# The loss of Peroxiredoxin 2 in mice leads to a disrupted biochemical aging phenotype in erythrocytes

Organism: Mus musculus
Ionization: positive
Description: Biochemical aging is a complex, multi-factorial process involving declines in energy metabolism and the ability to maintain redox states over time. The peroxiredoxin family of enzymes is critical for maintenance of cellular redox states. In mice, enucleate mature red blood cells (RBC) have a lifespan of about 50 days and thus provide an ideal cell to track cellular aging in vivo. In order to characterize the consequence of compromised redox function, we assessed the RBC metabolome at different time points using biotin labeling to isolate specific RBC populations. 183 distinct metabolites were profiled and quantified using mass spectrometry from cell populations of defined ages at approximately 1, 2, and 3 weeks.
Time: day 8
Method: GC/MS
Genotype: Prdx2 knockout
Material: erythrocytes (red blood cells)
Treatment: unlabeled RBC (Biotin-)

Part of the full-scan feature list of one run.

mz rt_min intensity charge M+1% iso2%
415.1 13.88 7.6e4 - - -
95.8 13.89 1.2e5 - - -
197.1 13.89 7.1e4 - - -
206.3 13.91 3.1e5 - - -
340.7 13.91 1.4e5 - - -
279.7 13.91 9.2e4 - - -
146.2 13.92 7.5e4 - - -
72.1 13.93 1.3e5 - - -
148.2 13.93 1.2e5 - - -
265.1 13.93 1.2e5 - - -
220.7 13.93 6.9e4 - - -
428.9 13.94 9.4e4 - - -
177.2 13.94 7.8e4 - - -
149.0 13.95 7.9e4 - - -
77.0 13.95 7.7e4 - - -
115.1 13.95 7.1e4 - - -
146.6 13.95 1.1e5 - - -
131.1 13.95 7.5e4 - - -
204.2 13.95 6.8e4 - - -
343.3 13.96 7.5e4 - - -
96.0 13.97 1.4e5 - - -
72.4 13.98 1.8e5 - - -
197.1 13.99 8.5e4 - - -
194.1 13.99 6.6e4 - - -
55.2 13.99 1.0e5 - - -
279.9 13.99 7.4e4 - - -
430.1 14.02 7.3e4 - - -
205.2 14.02 1.5e5 - - -
280.2 14.02 7.8e4 - - -
340.1 14.02 7.4e4 - - -
149.1 14.03 7.5e4 - - -
131.0 14.04 8.4e4 - - -
197.1 14.04 7.5e4 - - -
78.1 14.04 8.9e4 - - -
415.1 14.05 1.2e5 - - -
132.1 14.05 8.8e4 - - -
135.1 14.06 1.4e5 - - -
219.1 14.06 7.5e4 - - -
119.1 14.06 7.1e4 - - -
295.0 14.07 6.9e4 - - -
76.1 14.07 6.7e4 - - -
190.4 14.08 8.4e4 - - -
249.0 14.08 9.6e4 - - -
280.6 14.09 3.2e5 - - -
131.0 14.10 1.0e5 - - -
77.0 14.10 7.0e4 - - -
206.2 14.10 2.4e5 - - -
132.8 14.10 1.3e5 - - -
300.1 14.10 7.0e4 1 30 -
55.1 14.10 7.8e4 - - -
117.0 14.10 7.5e4 - - -
266.1 14.11 8.8e4 - - -
210.1 14.13 7.0e4 - - -
265.1 14.13 1.1e5 - - -
134.8 14.13 7.4e4 - - -
195.2 14.13 6.7e4 - - -
96.9 14.13 7.1e4 - - -
205.7 14.14 1.5e5 - - -
326.0 14.14 1.2e5 - - -
193.4 14.14 1.2e5 - - -
204.4 14.14 7.9e4 - - -
340.0 14.14 7.1e4 - - -
190.2 14.15 8.4e4 - - -
163.2 14.15 9.7e4 - - -
339.2 14.15 7.9e4 - - -
264.9 14.16 9.5e4 - - -
163.0 14.17 7.4e4 - - -
205.6 14.17 1.6e5 - - -
197.2 14.17 6.9e4 - - -
85.1 14.18 7.4e4 - - -
431.1 14.18 6.6e4 - - -
280.4 14.18 1.6e5 - - -
325.1 14.19 1.6e5 - - -
355.2 14.19 1.5e5 - - -
89.1 14.19 6.8e4 - - -
119.1 14.20 7.7e4 - - -
117.0 14.20 8.8e4 - - -
314.1 14.20 7.0e4 - - -
190.7 14.21 2.1e5 - - -
148.1 14.21 1.2e5 - - -
179.1 14.21 7.3e4 - - -
118.7 14.22 7.4e4 - - -
279.9 14.23 6.9e4 - - -
265.2 14.23 1.2e5 - - -
253.0 14.23 1.1e5 - - -
146.5 14.24 1.7e5 - - -
203.4 14.24 7.6e4 - - -
96.0 14.24 1.9e5 - - -
95.1 14.24 7.6e4 - - -
249.0 14.25 9.9e4 - - -
325.3 14.25 1.1e5 - - -
204.6 14.25 1.1e5 - - -
163.0 14.25 1.0e5 - - -
131.2 14.25 8.1e4 - - -
119.1 14.25 7.4e4 - - -
266.2 14.25 7.0e4 - - -
356.1 14.26 9.0e4 - - -
219.1 14.26 8.0e4 - - -
326.3 14.27 1.0e5 - - -
93.1 14.27 9.1e4 - - -
